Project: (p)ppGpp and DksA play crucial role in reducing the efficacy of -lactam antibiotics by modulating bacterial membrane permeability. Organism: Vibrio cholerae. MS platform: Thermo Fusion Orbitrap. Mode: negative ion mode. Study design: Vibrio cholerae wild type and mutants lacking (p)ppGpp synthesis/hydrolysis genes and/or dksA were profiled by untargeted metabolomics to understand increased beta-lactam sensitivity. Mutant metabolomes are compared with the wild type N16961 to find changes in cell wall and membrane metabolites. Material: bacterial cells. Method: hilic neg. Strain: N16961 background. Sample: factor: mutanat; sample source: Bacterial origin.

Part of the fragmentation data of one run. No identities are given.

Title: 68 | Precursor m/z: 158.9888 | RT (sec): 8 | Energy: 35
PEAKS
59.0135 <100>
60.0168 <2>
61.0175 <5>

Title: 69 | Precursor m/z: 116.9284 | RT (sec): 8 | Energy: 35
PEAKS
59.0134 <67>
82.1102 <15>
94.9938 <19>
99.9255 <100>
110.0149 <20>
116.9281 <43>

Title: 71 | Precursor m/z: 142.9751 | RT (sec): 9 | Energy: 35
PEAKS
59.0135 <100>

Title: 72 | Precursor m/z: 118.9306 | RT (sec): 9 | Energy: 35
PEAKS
59.0135 <100>

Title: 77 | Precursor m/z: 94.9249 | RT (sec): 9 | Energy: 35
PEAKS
57.2865 <96>
58.8305 <90>
59.4229 <98>
60.1052 <96>
72.6775 <95>
74.6246 <98>
74.6270 <100>
82.3707 <90>
88.4900 <87>

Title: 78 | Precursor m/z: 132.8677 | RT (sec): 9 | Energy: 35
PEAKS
59.0135 <100>
88.0851 <26>
88.8998 <19>
96.9767 <20>
117.0931 <19>
132.8671 <84>

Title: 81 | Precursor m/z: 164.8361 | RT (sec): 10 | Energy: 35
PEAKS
63.2172 <28>
68.4379 <22>
71.4825 <24>
86.4200 <24>
90.1609 <24>
98.2426 <26>
98.8174 <27>
134.7899 <27>
158.9327 <27>
163.2143 <25>
164.8356 <100>

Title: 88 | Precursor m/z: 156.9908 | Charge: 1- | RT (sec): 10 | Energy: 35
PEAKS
59.0135 <100>

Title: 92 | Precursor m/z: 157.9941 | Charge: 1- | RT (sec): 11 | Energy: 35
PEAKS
59.0135 <100>
60.0168 <30>

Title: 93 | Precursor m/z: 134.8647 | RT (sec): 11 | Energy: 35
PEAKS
59.0133 <23>
69.0076 <14>
107.0498 <24>
134.8650 <100>

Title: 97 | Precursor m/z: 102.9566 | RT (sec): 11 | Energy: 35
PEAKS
51.2721 <44>
57.8406 <46>
58.5918 <45>
59.0134 <100>
93.0613 <48>
93.3106 <54>
93.8417 <50>

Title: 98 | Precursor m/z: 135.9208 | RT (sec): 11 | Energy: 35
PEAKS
51.7982 <18>
52.3305 <21>
58.5570 <18>
59.0133 <24>
61.9880 <100>
64.4737 <24>
66.1010 <18>
66.2405 <24>
80.2160 <19>
94.8661 <22>
101.5726 <25>
120.3154 <21>
123.4596 <20>

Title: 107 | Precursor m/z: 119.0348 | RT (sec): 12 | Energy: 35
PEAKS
59.0135 <100>

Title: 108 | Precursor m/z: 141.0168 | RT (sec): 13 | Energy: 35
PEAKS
59.0135 <100>

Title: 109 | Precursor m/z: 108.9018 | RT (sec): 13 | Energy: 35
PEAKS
50.9677 <67>
55.9414 <83>
58.0375 <70>
60.0750 <75>
60.9646 <78>
64.0380 <86>
64.9909 <85>
66.0728 <73>
69.9077 <84>
71.0763 <71>
72.0976 <85>
79.0389 <76>
79.9360 <75>
79.9641 <69>
86.1147 <81>
87.0475 <83>
93.8917 <92>
96.1009 <92>
96.8974 <72>
97.9013 <94>
99.9920 <81>
104.9640 <100>
107.0033 <86>
108.9015 <95>

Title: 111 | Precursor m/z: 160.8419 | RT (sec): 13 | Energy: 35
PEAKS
59.0133 <7>
64.0241 <7>
88.0135 <8>
91.8913 <7>
160.8417 <100>

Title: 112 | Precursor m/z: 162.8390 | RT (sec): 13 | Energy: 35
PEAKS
61.9879 <17>
65.7792 <8>
72.8163 <7>
72.8190 <10>
81.2482 <8>
106.5845 <9>
127.2904 <8>
127.5560 <9>
162.8386 <100>

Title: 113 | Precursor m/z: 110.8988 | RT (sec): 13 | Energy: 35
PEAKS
60.7450 <89>
64.4549 <99>
68.1913 <86>
72.3047 <87>
77.9506 <89>
92.3889 <90>
94.1432 <100>

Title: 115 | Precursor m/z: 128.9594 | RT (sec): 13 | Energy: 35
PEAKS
50.1980 <100>
50.3515 <88>
52.2523 <98>
59.3703 <96>
103.6561 <94>
121.2906 <91>

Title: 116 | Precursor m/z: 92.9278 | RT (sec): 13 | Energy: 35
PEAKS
52.7928 <40>
59.0134 <100>
65.0139 <38>
72.4593 <41>

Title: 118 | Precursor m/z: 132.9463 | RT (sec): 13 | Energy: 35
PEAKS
55.9422 <22>
58.0282 <23>
59.0135 <100>
97.0326 <20>

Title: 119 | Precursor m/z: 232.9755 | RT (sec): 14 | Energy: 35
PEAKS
59.0135 <100>
154.9470 <22>
161.0605 <19>
164.9894 <11>

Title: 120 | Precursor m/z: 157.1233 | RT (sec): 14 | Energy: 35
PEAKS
59.0135 <100>

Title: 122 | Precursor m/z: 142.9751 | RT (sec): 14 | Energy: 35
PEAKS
59.0135 <100>

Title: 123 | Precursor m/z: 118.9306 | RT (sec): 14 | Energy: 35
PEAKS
59.0135 <100>

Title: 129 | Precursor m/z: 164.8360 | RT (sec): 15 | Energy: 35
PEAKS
62.9180 <26>
74.1092 <22>
113.9447 <23>
127.1377 <24>
142.1840 <24>
164.8355 <100>

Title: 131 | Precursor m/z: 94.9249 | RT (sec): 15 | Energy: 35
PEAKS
51.1802 <66>
52.5448 <82>
54.5913 <69>
64.0987 <86>
72.8576 <72>
76.9697 <100>

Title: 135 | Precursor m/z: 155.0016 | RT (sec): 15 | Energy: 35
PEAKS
59.0135 <100>

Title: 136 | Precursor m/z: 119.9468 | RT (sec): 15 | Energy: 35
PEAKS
59.0135 <100>
60.0169 <7>

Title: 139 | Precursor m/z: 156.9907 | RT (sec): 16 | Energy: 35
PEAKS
59.0135 <100>
